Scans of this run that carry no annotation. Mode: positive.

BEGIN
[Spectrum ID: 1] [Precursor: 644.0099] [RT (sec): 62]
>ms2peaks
[164.9221:36]
[251.1602:47]
[254.0215:43]
[334.1099:50]
[336.9506:37]
[349.9802:39]
[355.8425:45]
[380.8186:38]
[413.0698:36]
[427.8067:43]
[431.8501:33]
[445.0016:39]
[479.7484:33]
[493.8366:67]
[527.0046:47]
[539.9849:47]
[591.9850:45]
[601.7123:61]
[602.0163:135]
[644.0162:999]
END

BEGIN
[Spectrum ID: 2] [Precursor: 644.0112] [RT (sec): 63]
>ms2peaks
[129.0514:59]
[168.9486:73]
[199.0129:100]
[230.9623:73]
[273.0134:69]
[323.8809:50]
[331.9603:56]
[333.8597:97]
[334.9636:65]
[335.2285:94]
[350.9477:75]
[371.9653:59]
[397.0070:72]
[397.7695:57]
[407.9291:65]
[411.9461:53]
[415.9293:65]
[425.0289:62]
[436.0039:61]
[451.1088:59]
[478.9761:51]
[482.8633:59]
[542.0045:61]
[547.9913:77]
[562.0183:65]
[582.0123:61]
[602.0300:315]
[603.0385:60]
[615.9495:72]
[637.9730:69]
[644.0089:999]
END

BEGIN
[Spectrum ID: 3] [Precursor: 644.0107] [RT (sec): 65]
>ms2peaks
[173.0330:79]
[204.0648:49]
[212.8924:40]
[227.0152:45]
[227.9628:86]
[232.8379:44]
[310.8871:49]
[329.0081:63]
[329.9517:47]
[339.9402:47]
[347.0192:55]
[350.0255:62]
[350.2380:51]
[355.2015:44]
[381.1826:41]
[391.9704:54]
[429.9929:49]
[431.0434:56]
[440.8471:49]
[471.7537:57]
[475.9915:36]
[477.0594:37]
[517.4556:47]
[519.0152:40]
[562.0077:72]
[581.9653:37]
[599.9606:49]
[602.0243:276]
[603.0302:155]
[614.9963:68]
[641.9755:63]
[644.0072:999]
END

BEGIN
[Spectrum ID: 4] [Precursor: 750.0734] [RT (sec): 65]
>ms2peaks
[125.0732:15]
[129.0231:16]
[129.0526:999]
[130.0576:78]
[130.0866:15]
[131.1347:18]
[132.1229:13]
[163.0210:12]
[206.9665:16]
[291.1597:15]
[309.1244:14]
[357.2257:23]
[379.1762:16]
[394.8963:21]
[407.8901:13]
[413.1195:20]
[426.9343:13]
[439.9775:14]
[523.0299:14]
[524.9889:16]
[537.9933:17]
[556.9294:15]
[558.0448:13]
[569.2270:22]
[608.9435:14]
[622.0272:120]
[644.0042:104]
[644.9226:14]
[645.0120:26]
[646.0423:16]
[666.0347:15]
[678.0116:14]
[696.9363:13]
[713.9498:16]
[714.0037:14]
[727.9759:20]
END

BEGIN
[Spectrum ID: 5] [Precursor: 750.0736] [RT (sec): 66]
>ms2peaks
[103.9976:21]
[125.0924:27]
[129.0522:999]
[129.1179:14]
[130.0558:59]
[145.0082:24]
[176.0681:15]
[180.9987:16]
[195.0774:18]
[257.1036:16]
[388.8637:20]
[436.8999:15]
[454.9518:21]
[475.5476:17]
[505.9322:15]
[508.9025:21]
[516.7784:15]
[518.9050:18]
[524.2538:17]
[527.0903:16]
[538.7297:20]
[539.0770:15]
[549.3088:15]
[552.0339:16]
[554.1806:30]
[562.0411:19]
[582.0334:17]
[602.0621:15]
[622.0252:137]
[623.0244:24]
[643.9503:19]
[644.0114:105]
[645.0224:25]
[705.9868:15]
[710.9473:20]
[713.9617:17]
END

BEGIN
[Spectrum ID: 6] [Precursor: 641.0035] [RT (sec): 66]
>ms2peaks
[249.0969:119]
[264.9595:101]
[298.9892:106]
[308.7569:112]
[315.1896:131]
[325.1610:111]
[345.8605:96]
[350.0063:114]
[365.1343:98]
[371.0014:90]
[374.1400:87]
[374.8889:123]
[386.0106:91]
[403.9707:93]
[440.0279:112]
[443.0726:87]
[455.0440:91]
[460.8601:98]
[481.0506:117]
[501.0407:96]
[517.9933:120]
[540.0135:213]
[543.0505:106]
[581.8910:88]
[602.0187:999]
[611.1812:87]
[618.9771:95]
[640.9960:143]
END

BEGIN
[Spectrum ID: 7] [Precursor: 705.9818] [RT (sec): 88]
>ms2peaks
[207.0522:61]
[234.0955:56]
[241.0898:46]
[269.7643:42]
[323.1729:54]
[368.9034:51]
[390.1138:42]
[403.0252:59]
[435.9836:58]
[450.9839:47]
[494.1630:56]
[499.2105:54]
[516.0755:42]
[545.8769:44]
[546.0629:42]
[558.0098:52]
[561.7269:47]
[568.7411:46]
[602.0184:480]
[602.0980:43]
[603.0212:63]
[622.0281:400]
[622.9958:71]
[641.5113:57]
[644.0135:529]
[644.1200:53]
[644.9939:144]
[646.0074:87]
[664.1562:57]
[677.9581:46]
[685.0454:68]
[685.9574:68]
[703.9082:46]
[705.9857:999]
END

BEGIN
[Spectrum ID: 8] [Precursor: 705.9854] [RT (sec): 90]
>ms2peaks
[115.0082:53]
[218.8973:75]
[251.1280:45]
[270.9384:60]
[284.8578:45]
[286.9495:60]
[290.0051:51]
[291.9986:49]
[303.9071:50]
[311.9481:56]
[317.9890:58]
[329.2409:69]
[351.0803:62]
[371.0180:49]
[403.9098:49]
[414.8993:58]
[432.0874:57]
[476.9680:51]
[495.1256:58]
[498.0112:59]
[517.9873:48]
[539.9615:90]
[553.9494:52]
[582.0110:133]
[602.0264:701]
[603.0187:127]
[622.0319:535]
[623.0170:60]
[637.9649:75]
[644.0035:236]
[657.9775:91]
[677.9717:64]
[685.9827:118]
[686.9921:57]
[704.2051:47]
[705.9824:999]
END

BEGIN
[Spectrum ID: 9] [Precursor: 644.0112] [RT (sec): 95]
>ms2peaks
[145.9998:44]
[155.0705:47]
[167.0192:54]
[167.9347:41]
[250.9866:47]
[266.9874:55]
[269.9382:53]
[270.9219:60]
[288.9875:59]
[299.0175:77]
[353.9658:38]
[367.1443:38]
[371.9761:41]
[399.9340:41]
[401.8288:39]
[407.1900:37]
[436.0018:45]
[457.9807:45]
[468.7917:37]
[474.8703:38]
[503.0281:45]
[532.8043:41]
[540.0049:114]
[542.0137:44]
[562.0322:56]
[562.9987:36]
[582.0099:45]
[599.9739:38]
[602.0148:324]
[603.0225:88]
[604.0452:53]
[622.0504:62]
[637.9640:47]
[639.9675:39]
[640.1927:49]
[644.0097:999]
END

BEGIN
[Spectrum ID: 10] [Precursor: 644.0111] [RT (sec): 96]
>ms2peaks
[171.9526:30]
[256.7395:44]
[267.0943:45]
[287.9602:41]
[294.9260:37]
[331.9575:40]
[350.9753:47]
[355.8618:29]
[363.0927:34]
[363.3724:29]
[402.9168:53]
[416.9661:64]
[418.9720:31]
[455.9860:34]
[456.9774:33]
[476.7485:29]
[481.8308:32]
[482.8431:37]
[485.0157:44]
[493.1613:34]
[500.1677:35]
[518.9841:31]
[531.2188:30]
[534.9619:39]
[535.1644:36]
[538.0219:32]
[561.9837:33]
[582.0225:72]
[597.9702:31]
[602.0216:675]
[603.0239:30]
[603.9592:43]
[631.0353:47]
[641.5047:56]
[641.9561:44]
[644.0112:999]
END

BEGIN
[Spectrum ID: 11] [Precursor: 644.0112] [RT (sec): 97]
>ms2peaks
[172.0352:47]
[187.0208:61]
[205.0896:52]
[240.9699:42]
[266.0210:50]
[269.9984:53]
[302.0258:52]
[304.9426:64]
[308.9918:70]
[370.8352:40]
[381.9318:41]
[386.9518:52]
[388.3336:87]
[393.9694:45]
[408.9549:55]
[412.9779:57]
[435.9826:55]
[451.7993:61]
[453.9924:45]
[486.0610:47]
[501.3053:44]
[518.0035:113]
[525.0269:62]
[538.0156:77]
[539.0135:44]
[539.9976:42]
[553.9523:49]
[562.0156:40]
[582.0142:40]
[583.0530:45]
[584.0212:45]
[602.0218:744]
[603.0301:134]
[617.9429:53]
[640.9800:60]
[644.0163:999]
END

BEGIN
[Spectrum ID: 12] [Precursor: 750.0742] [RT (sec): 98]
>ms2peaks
[129.0518:999]
[130.0549:73]
[130.0855:47]
[194.9796:51]
[223.0916:47]
[355.4066:59]
[358.0102:81]
[409.8675:42]
[426.8875:44]
[435.0901:41]
[448.8116:61]
[498.0055:43]
[538.8952:59]
[541.0046:48]
[576.9337:52]
[586.9213:78]
[596.8180:40]
[602.0031:54]
[602.0369:51]
[622.0331:142]
[623.0486:40]
[644.0037:166]
[644.9235:48]
[659.9700:70]
[676.8842:59]
[685.9380:39]
[693.9646:69]
[696.9444:70]
[705.9930:68]
[713.9798:45]
[715.9509:58]
[729.9495:39]
[747.9543:51]
END

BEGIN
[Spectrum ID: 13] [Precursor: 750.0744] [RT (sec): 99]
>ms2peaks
[129.0514:999]
[130.0588:89]
[181.0407:77]
[186.0067:74]
[273.0200:70]
[275.0980:62]
[288.9101:69]
[341.2095:52]
[351.0372:67]
[419.0623:67]
[421.4800:92]
[436.9849:50]
[444.0057:55]
[459.0851:51]
[479.0750:68]
[504.1042:58]
[514.7817:67]
[520.0219:52]
[524.9958:66]
[539.9948:67]
[548.1823:58]
[602.0376:76]
[622.0298:837]
[623.6691:57]
[625.0321:61]
[638.0264:70]
[644.0110:92]
[645.0203:106]
[658.0257:58]
[696.9429:59]
[715.9691:137]
[725.0007:59]
[730.2546:55]
END

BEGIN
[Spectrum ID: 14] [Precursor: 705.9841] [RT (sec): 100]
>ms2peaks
[129.0580:97]
[274.9757:58]
[281.1319:51]
[283.1124:58]
[293.1266:62]
[295.0675:61]
[353.1671:85]
[361.0273:54]
[373.0425:64]
[384.0689:55]
[408.8372:70]
[410.9492:84]
[446.9212:65]
[456.0071:97]
[459.0813:69]
[489.9417:60]
[493.1568:82]
[504.1657:97]
[518.0027:141]
[582.0120:108]
[583.0244:76]
[602.0212:999]
[603.0106:214]
[621.8985:54]
[622.0311:495]
[623.0890:59]
[637.9852:59]
[639.9783:54]
[644.0115:447]
[646.0215:56]
[650.3117:74]
[658.0023:57]
[665.9802:71]
[675.6464:59]
[685.9694:195]
[705.9797:839]
END

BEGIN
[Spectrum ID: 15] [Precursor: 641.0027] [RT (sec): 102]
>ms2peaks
[288.9201:42]
[297.9648:50]
[323.2000:39]
[325.9593:41]
[329.0101:52]
[331.1311:47]
[333.1764:34]
[363.1715:36]
[370.8866:31]
[371.9648:33]
[381.1333:36]
[386.8230:40]
[391.9859:41]
[405.1801:40]
[405.9473:52]
[432.9824:46]
[435.9192:36]
[450.7232:40]
[455.9614:31]
[459.9898:35]
[476.9736:32]
[479.0308:30]
[484.7947:58]
[501.0869:39]
[509.9625:32]
[519.9710:55]
[561.8557:35]
[571.2487:41]
[582.0207:55]
[602.0297:999]
[602.9240:36]
[603.0300:120]
[604.0416:35]
[617.9604:89]
[622.0307:42]
[641.0097:233]
END

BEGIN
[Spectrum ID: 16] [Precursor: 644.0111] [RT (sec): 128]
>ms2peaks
[118.9816:29]
[210.8978:36]
[314.9500:26]
[317.8210:33]
[327.9933:31]
[332.9596:33]
[352.0319:35]
[353.9524:34]
[356.0176:26]
[372.0602:29]
[384.8425:35]
[393.9973:29]
[415.8862:33]
[435.9891:51]
[454.9721:32]
[455.9819:40]
[476.0196:45]
[486.8366:28]
[498.0159:35]
[518.0198:47]
[519.0433:27]
[520.0146:49]
[521.9870:68]
[533.9466:38]
[540.0063:58]
[558.3472:38]
[562.0223:29]
[582.0256:52]
[583.0186:58]
[599.9530:32]
[602.0244:466]
[602.1450:41]
[603.0183:65]
[637.9895:29]
[641.0040:44]
[644.0154:999]
END

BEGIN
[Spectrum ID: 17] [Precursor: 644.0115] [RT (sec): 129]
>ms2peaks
[157.0835:30]
[227.9685:27]
[266.9334:29]
[276.0869:30]
[308.9571:31]
[308.9874:43]
[331.9770:29]
[332.9408:35]
[335.9911:28]
[350.9399:34]
[353.0080:27]
[353.9589:35]
[361.0665:32]
[374.0288:27]
[374.9469:33]
[378.0970:30]
[448.9439:31]
[455.9872:48]
[497.9857:35]
[518.0114:30]
[538.0077:39]
[539.0250:32]
[539.9995:33]
[582.0135:102]
[583.0065:28]
[583.1198:30]
[602.0281:327]
[603.0365:73]
[604.0196:30]
[608.3761:30]
[620.9969:41]
[623.0405:30]
[637.9645:58]
[639.9624:27]
[641.0066:62]
[644.0104:999]
END

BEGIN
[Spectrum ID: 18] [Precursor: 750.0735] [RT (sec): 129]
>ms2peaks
[125.0684:80]
[129.0515:999]
[129.0975:76]
[130.0522:113]
[235.8674:61]
[306.8617:68]
[312.0868:72]
[330.8755:93]
[373.2067:65]
[396.1628:62]
[401.0508:72]
[401.2433:66]
[438.8959:76]
[440.4999:118]
[473.7401:58]
[493.9401:75]
[532.1415:65]
[542.7756:99]
[560.3939:58]
[562.0006:56]
[602.0293:72]
[622.0327:360]
[623.0317:159]
[627.0334:55]
[635.9678:59]
[644.0187:233]
[646.9715:56]
[664.0034:63]
[685.9556:80]
[689.0194:92]
[699.9368:84]
[706.0111:95]
[713.9662:120]
[746.0508:59]
END

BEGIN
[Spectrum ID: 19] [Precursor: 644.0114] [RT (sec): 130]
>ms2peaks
[163.0744:48]
[177.0452:42]
[269.9398:65]
[274.9669:39]
[319.0043:52]
[326.9977:39]
[335.1197:50]
[342.8394:42]
[352.0497:37]
[365.0549:55]
[372.9716:42]
[377.2037:42]
[393.9589:52]
[410.9076:48]
[422.6819:37]
[433.0472:40]
[442.9486:38]
[445.9547:44]
[456.0069:56]
[456.9763:38]
[465.9095:49]
[467.2932:41]
[480.9813:37]
[518.0074:101]
[520.0159:61]
[539.9893:47]
[540.0205:67]
[581.9962:54]
[602.0226:498]
[603.0153:96]
[603.0374:103]
[619.9700:50]
[622.0197:50]
[637.9814:108]
[639.9628:44]
[644.0088:999]
END

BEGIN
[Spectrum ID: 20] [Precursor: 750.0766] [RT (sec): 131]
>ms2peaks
[110.9786:86]
[129.0525:999]
[172.0334:55]
[191.0309:85]
[234.0608:65]
[244.1420:59]
[275.0676:51]
[314.9186:49]
[450.8960:70]
[457.9892:53]
[465.8148:53]
[478.9551:69]
[490.0753:71]
[516.0167:62]
[542.9171:45]
[552.0328:60]
[602.0167:77]
[619.9674:56]
[622.0328:470]
[623.0190:50]
[640.9871:52]
[644.0047:56]
[644.3495:45]
[684.9456:49]
[695.9594:99]
[696.9563:46]
[705.9776:59]
[713.9669:169]
[730.9518:52]
[734.9872:71]
END

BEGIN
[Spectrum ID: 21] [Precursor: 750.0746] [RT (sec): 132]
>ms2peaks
[129.0516:999]
[130.0566:81]
[183.0453:106]
[185.9443:71]
[200.8498:61]
[205.0867:85]
[268.9418:60]
[396.9043:75]
[408.7746:55]
[432.9887:67]
[441.0271:107]
[445.0774:61]
[448.9742:57]
[456.9849:66]
[485.8275:62]
[515.1362:90]
[517.6102:52]
[524.1100:67]
[540.0073:52]
[549.9594:69]
[556.7442:55]
[560.0153:62]
[581.1497:54]
[582.0015:53]
[602.0222:188]
[618.6549:62]
[622.0393:367]
[623.0385:58]
[644.0126:138]
[695.9322:61]
[703.9652:69]
[705.9675:64]
[706.9979:69]
[708.2433:60]
[713.9782:95]
[723.9890:79]
END

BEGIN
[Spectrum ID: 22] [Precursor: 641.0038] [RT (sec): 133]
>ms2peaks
[191.9547:42]
[247.9680:45]
[257.0824:56]
[270.0056:58]
[279.0157:67]
[327.9883:70]
[334.9893:51]
[351.2198:50]
[356.9528:51]
[367.0315:45]
[373.9644:54]
[391.9890:71]
[393.1320:58]
[393.9378:46]
[405.0867:37]
[448.7962:40]
[455.9582:42]
[472.2332:46]
[475.9932:38]
[493.3239:59]
[517.9979:118]
[519.1583:40]
[522.0076:42]
[534.1334:39]
[540.0045:59]
[542.0076:91]
[560.8064:38]
[561.9964:53]
[566.8036:47]
[569.0707:37]
[602.0255:999]
[603.0283:265]
[604.0209:44]
[623.0486:37]
[637.9544:74]
[641.0007:247]
END

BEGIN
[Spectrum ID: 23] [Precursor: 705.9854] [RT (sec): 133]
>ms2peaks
[191.0215:85]
[200.1105:64]
[224.0853:79]
[328.1046:92]
[384.1065:70]
[432.1542:68]
[454.1175:101]
[456.7785:58]
[460.8750:132]
[465.8639:58]
[469.9102:65]
[490.7317:61]
[494.0727:89]
[509.9800:91]
[516.8273:75]
[539.9150:63]
[571.9593:85]
[577.8707:63]
[582.0109:171]
[596.9496:67]
[602.0236:552]
[603.0258:210]
[603.1143:68]
[611.9477:62]
[622.0283:473]
[622.9615:101]
[624.0179:77]
[637.9692:68]
[644.0089:318]
[644.0660:109]
[645.0163:173]
[677.9640:94]
[685.9833:122]
[686.9850:100]
[703.9624:146]
[705.9833:999]
END

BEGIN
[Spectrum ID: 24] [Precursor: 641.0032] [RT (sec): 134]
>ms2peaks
[229.9883:44]
[293.9513:50]
[299.1182:42]
[311.9574:41]
[329.9658:46]
[329.9964:48]
[368.0167:43]
[372.8628:50]
[382.0752:53]
[393.9594:44]
[403.0617:39]
[455.9972:87]
[467.5240:40]
[481.9937:47]
[484.7832:49]
[498.9425:54]
[518.0132:65]
[518.8408:54]
[537.1749:38]
[539.9977:47]
[542.0172:47]
[552.1644:45]
[566.7953:39]
[582.0138:101]
[583.0208:43]
[602.0176:999]
[602.1332:42]
[603.0212:121]
[604.0065:74]
[611.0563:45]
[617.9650:49]
[622.0249:38]
[623.1391:39]
[637.9731:61]
[638.9841:71]
[641.0027:81]
END

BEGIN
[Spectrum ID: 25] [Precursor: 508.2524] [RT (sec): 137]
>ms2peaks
[110.0711:999]
[138.0652:37]
[166.0594:62]
[172.0377:48]
[177.1008:39]
[181.1176:92]
[209.1170:99]
[219.0219:45]
[227.1050:101]
[228.1145:87]
[235.1031:43]
[238.8603:39]
[242.8853:60]
[254.1503:78]
[276.0542:39]
[317.1079:43]
[321.0701:40]
[329.1849:53]
[331.0020:40]
[336.0336:47]
[351.0515:52]
[351.9486:45]
[357.2212:60]
[375.2110:41]
[391.1985:178]
[392.7543:63]
[419.2031:72]
[420.1923:40]
[437.1978:41]
[490.2355:39]
[508.2509:270]
END

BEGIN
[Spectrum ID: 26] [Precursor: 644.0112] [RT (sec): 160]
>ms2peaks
[126.0267:46]
[155.0817:42]
[183.0288:44]
[212.1062:66]
[231.1077:42]
[254.8361:42]
[260.9820:52]
[269.1183:39]
[270.9734:41]
[311.9422:80]
[347.0018:40]
[351.1033:43]
[358.1705:38]
[382.9066:53]
[396.9815:52]
[413.2412:42]
[434.9603:40]
[441.2458:44]
[455.9865:69]
[456.1309:44]
[456.9974:36]
[463.9669:50]
[496.9097:34]
[501.3487:42]
[517.7079:53]
[520.0010:48]
[522.1212:38]
[540.0065:124]
[542.0139:77]
[557.0302:35]
[582.0305:59]
[582.9747:37]
[602.0266:717]
[603.0225:95]
[637.9653:54]
[644.0099:999]
END

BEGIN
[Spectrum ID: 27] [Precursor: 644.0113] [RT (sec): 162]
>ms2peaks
[191.1032:48]
[228.0063:50]
[248.8211:48]
[265.0611:54]
[268.9878:56]
[270.0036:50]
[328.9509:50]
[332.9475:47]
[337.1627:60]
[352.9977:52]
[393.4338:55]
[400.1646:50]
[439.9724:57]
[440.0964:49]
[456.2424:61]
[472.1775:52]
[476.9659:49]
[477.9952:68]
[517.1962:52]
[518.0072:134]
[540.0079:181]
[542.0166:81]
[548.2945:47]
[552.8024:50]
[559.9555:56]
[563.0093:102]
[582.0101:52]
[582.0509:94]
[583.0194:72]
[602.0244:827]
[603.0300:155]
[637.9817:102]
[639.9739:62]
[640.9842:55]
[641.5080:64]
[644.0131:999]
END

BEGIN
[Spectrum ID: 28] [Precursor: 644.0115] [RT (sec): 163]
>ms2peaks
[171.9503:46]
[207.0744:52]
[223.1313:66]
[234.9223:52]
[234.9655:47]
[248.9387:78]
[288.9664:67]
[294.1263:48]
[306.9975:75]
[334.9509:47]
[339.1702:45]
[369.1184:65]
[371.9717:50]
[412.9243:90]
[448.9346:46]
[455.9918:90]
[477.9702:51]
[518.0078:77]
[538.0391:52]
[551.2064:49]
[562.0158:65]
[563.0196:46]
[582.0158:113]
[586.2434:54]
[602.0259:772]
[602.9846:51]
[604.0224:50]
[607.0762:47]
[617.9727:97]
[618.9662:47]
[619.9522:56]
[625.0128:48]
[637.9793:76]
[639.9672:68]
[642.2328:70]
[644.0089:999]
END

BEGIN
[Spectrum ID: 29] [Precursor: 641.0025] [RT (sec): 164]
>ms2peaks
[143.1228:41]
[168.0031:39]
[226.1344:31]
[270.8832:39]
[271.1507:31]
[280.8901:32]
[302.8093:39]
[305.1339:32]
[312.0322:35]
[332.1697:56]
[334.1709:40]
[347.9595:46]
[350.8820:34]
[360.1311:33]
[372.1568:63]
[380.1787:37]
[385.1670:36]
[388.1055:35]
[393.9727:55]
[403.1446:32]
[453.9955:32]
[455.2253:39]
[473.2034:35]
[501.9959:31]
[517.9655:46]
[518.0062:49]
[540.0014:76]
[540.9998:63]
[566.7280:35]
[582.0065:105]
[602.0247:999]
[603.0190:120]
[604.0216:53]
[610.0216:32]
[637.9761:53]
[641.0073:151]
END

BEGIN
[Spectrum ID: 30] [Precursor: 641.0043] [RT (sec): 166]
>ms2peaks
[198.1219:38]
[226.1199:78]
[269.9335:29]
[288.9780:35]
[314.1738:38]
[329.0652:36]
[329.9271:31]
[333.0055:35]
[341.1075:38]
[344.1760:36]
[355.1627:33]
[368.9746:30]
[369.0076:33]
[426.5179:55]
[433.9773:31]
[434.2316:35]
[455.9808:29]
[469.9148:29]
[501.0761:43]
[518.0599:37]
[540.0115:90]
[540.9918:67]
[562.0028:82]
[582.0143:40]
[593.2403:36]
[596.0550:32]
[601.9079:47]
[602.0227:999]
[602.6091:39]
[603.0277:120]
[604.0386:71]
[619.9894:33]
[637.9716:43]
[638.9869:34]
[641.0023:67]
END

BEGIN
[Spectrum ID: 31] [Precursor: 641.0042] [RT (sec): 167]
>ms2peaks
[110.0665:49]
[175.0413:43]
[221.0453:47]
[225.0603:39]
[226.1120:77]
[243.1364:49]
[256.0506:35]
[290.9679:59]
[323.0557:35]
[328.0043:67]
[328.9971:40]
[332.9890:49]
[337.0000:46]
[339.1372:37]
[358.9079:40]
[376.0701:35]
[383.0096:34]
[436.1217:54]
[455.9775:35]
[460.9854:35]
[477.0598:40]
[485.7532:34]
[518.0085:144]
[519.7133:46]
[519.9796:36]
[545.0577:36]
[582.0305:63]
[597.8927:44]
[602.0255:999]
[603.0303:262]
[604.0157:67]
[606.5779:43]
[618.2161:45]
[622.0408:39]
[623.0382:38]
[641.0091:122]
END

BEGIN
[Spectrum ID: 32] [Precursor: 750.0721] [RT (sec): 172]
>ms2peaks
[129.0511:999]
[130.0529:89]
[140.0643:88]
[300.8807:71]
[307.1367:69]
[350.1790:75]
[366.9606:63]
[382.8594:71]
[398.0513:80]
[404.9661:73]
[426.2388:76]
[435.9689:74]
[452.0396:81]
[462.0474:64]
[470.0799:63]
[487.2005:75]
[488.3038:105]
[527.0082:75]
[530.1642:83]
[540.0001:100]
[602.0146:128]
[612.2782:81]
[622.0238:423]
[623.0239:125]
[624.0176:100]
[639.9758:86]
[644.0219:144]
[644.1198:100]
[645.0182:96]
[646.3777:74]
[647.0109:73]
[713.9703:115]
[715.3101:68]
[717.9554:83]
[730.9416:61]
[734.3974:77]
END

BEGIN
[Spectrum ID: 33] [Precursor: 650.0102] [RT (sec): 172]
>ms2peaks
[147.0784:192]
[148.0787:59]
[169.1314:272]
[176.0775:60]
[185.1620:138]
[189.0843:69]
[197.1254:132]
[213.1634:110]
[227.1034:78]
[238.9568:55]
[244.1290:999]
[245.1286:87]
[257.1328:62]
[268.1101:67]
[280.9605:61]
[296.1667:72]
[303.9458:74]
[310.2096:167]
[357.0191:56]
[381.2906:94]
[396.9067:72]
[399.1887:55]
[414.7421:57]
[440.2478:69]
[487.8566:66]
[518.0427:58]
[520.0689:55]
[540.9910:59]
[568.9479:61]
[602.0325:366]
[603.0233:63]
[603.2969:59]
[622.0551:127]
[623.9787:64]
[641.0095:104]
[646.0085:59]
END

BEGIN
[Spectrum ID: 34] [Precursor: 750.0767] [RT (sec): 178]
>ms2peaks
[129.0530:999]
[221.0981:65]
[244.1407:93]
[245.1418:62]
[268.1337:106]
[311.1735:81]
[335.1857:92]
[345.1722:65]
[381.0108:69]
[398.9367:80]
[401.1339:102]
[404.0867:63]
[412.9177:64]
[489.0002:78]
[495.0201:69]
[508.0893:62]
[519.9977:64]
[520.7866:78]
[539.9990:69]
[610.8948:75]
[622.0272:326]
[623.0380:140]
[625.2167:63]
[644.0189:257]
[653.1802:71]
[693.0217:86]
[695.9434:79]
[696.3330:81]
[697.9578:68]
[705.9893:72]
[709.9946:71]
[712.3250:106]
[713.9665:192]
[717.3562:68]
[729.9327:97]
[748.2975:76]
END

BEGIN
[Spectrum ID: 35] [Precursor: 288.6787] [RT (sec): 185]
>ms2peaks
[110.0718:836]
[116.0724:277]
[117.0727:73]
[138.0658:141]
[146.0988:111]
[151.0447:68]
[168.0299:114]
[178.1342:173]
[179.1380:65]
[180.0849:100]
[184.1446:73]
[186.9543:87]
[191.1098:61]
[193.0409:67]
[194.1539:82]
[195.1397:83]
[197.0444:86]
[200.9999:108]
[223.1559:999]
[224.1600:160]
[225.1564:85]
[229.1574:139]
[233.1430:100]
[234.0846:73]
[234.1378:129]
[235.1352:86]
[235.1602:63]
[241.1003:88]
[243.1296:101]
[245.0453:77]
[248.0779:55]
[251.0696:87]
[251.1528:948]
[253.1695:85]
[270.2434:90]
END

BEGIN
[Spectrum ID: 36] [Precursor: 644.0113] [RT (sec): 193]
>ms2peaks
[150.0231:57]
[171.1156:66]
[181.0978:42]
[229.1040:45]
[232.9253:46]
[269.1225:43]
[274.9373:40]
[297.9952:52]
[299.0509:42]
[307.9903:53]
[317.1680:49]
[343.1925:80]
[358.1213:46]
[359.2469:40]
[393.9906:49]
[402.1389:47]
[408.1783:48]
[411.9945:53]
[415.9962:42]
[425.2265:50]
[450.0208:41]
[453.9848:55]
[461.1500:43]
[467.1550:56]
[469.1013:42]
[493.2940:44]
[500.0104:42]
[512.0991:60]
[537.9944:49]
[555.0930:47]
[567.2804:69]
[572.9160:51]
[582.0074:112]
[602.0237:741]
[603.0204:110]
[644.0074:999]
END

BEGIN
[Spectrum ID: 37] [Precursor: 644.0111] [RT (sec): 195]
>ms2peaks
[125.9912:105]
[149.0559:72]
[153.0215:81]
[166.1021:84]
[186.9604:82]
[196.0382:76]
[204.0625:81]
[205.0701:84]
[226.1157:88]
[229.9149:89]
[252.1309:91]
[289.1104:73]
[291.1651:128]
[311.0785:99]
[311.1690:100]
[311.9485:69]
[315.9475:73]
[352.9208:69]
[396.2550:77]
[448.9994:74]
[507.0413:100]
[517.9948:84]
[519.1370:81]
[522.9586:81]
[538.0160:99]
[539.9997:160]
[559.9341:88]
[582.0164:190]
[593.0494:104]
[602.0233:920]
[603.0079:143]
[604.0229:123]
[637.9783:113]
[639.9785:78]
[641.2305:84]
[644.0083:999]
END

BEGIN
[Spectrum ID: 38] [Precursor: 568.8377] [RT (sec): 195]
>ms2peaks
[129.1072:38]
[136.0653:23]
[167.0883:24]
[169.0966:35]
[183.1522:31]
[198.1245:57]
[210.1531:23]
[213.0882:97]
[214.0829:28]
[225.1245:37]
[226.1179:156]
[230.1143:999]
[231.1167:106]
[232.1223:31]
[243.1346:40]
[260.1338:22]
[307.0915:22]
[311.2003:27]
[313.2610:25]
[321.2487:29]
[329.1808:23]
[332.2430:26]
[339.2050:145]
[348.2056:43]
[367.1555:22]
[452.2202:23]
[459.0342:24]
[468.2458:197]
[469.2485:31]
[471.1840:27]
[523.9614:30]
[536.3104:29]
[541.3557:22]
[548.0209:23]
[553.3349:51]
[567.3063:39]
END

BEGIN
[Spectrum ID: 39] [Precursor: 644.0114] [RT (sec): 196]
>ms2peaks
[177.0101:51]
[191.9571:49]
[210.8925:54]
[216.0454:58]
[222.1636:72]
[225.1250:50]
[259.9735:56]
[272.0761:54]
[289.9513:53]
[293.0747:55]
[299.0373:58]
[314.9734:60]
[332.8207:50]
[346.9886:68]
[401.0570:61]
[415.9840:54]
[448.9081:55]
[455.9884:50]
[456.9119:64]
[475.9984:68]
[507.9214:49]
[538.0152:68]
[540.0105:57]
[562.0042:75]
[562.0385:67]
[581.9976:90]
[582.6604:51]
[583.0083:56]
[597.9521:71]
[602.0204:719]
[603.0173:200]
[603.9564:54]
[617.9669:99]
[637.9836:52]
[640.9939:82]
[644.0098:999]
END

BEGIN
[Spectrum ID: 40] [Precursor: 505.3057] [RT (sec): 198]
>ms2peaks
[129.0952:74]
[132.0983:55]
[136.0760:364]
[138.0819:57]
[183.1510:79]
[191.1070:43]
[192.0205:68]
[205.1436:60]
[218.0486:93]
[229.1545:999]
[230.1548:196]
[239.0198:57]
[249.1736:47]
[250.1706:66]
[269.1123:69]
[279.0906:47]
[280.9221:64]
[289.9884:57]
[298.9836:47]
[300.9927:50]
[309.1662:41]
[321.0333:64]
[349.0337:52]
[362.8172:47]
[370.8688:59]
[374.9049:41]
[391.6815:69]
[405.9912:50]
[445.3558:48]
[462.7301:47]
END

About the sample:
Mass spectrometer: maXis
Sample: run type: blank; method: maXis Q-TOF, C18, positive ESI
Dataset: 3DAtta texana fungus garden
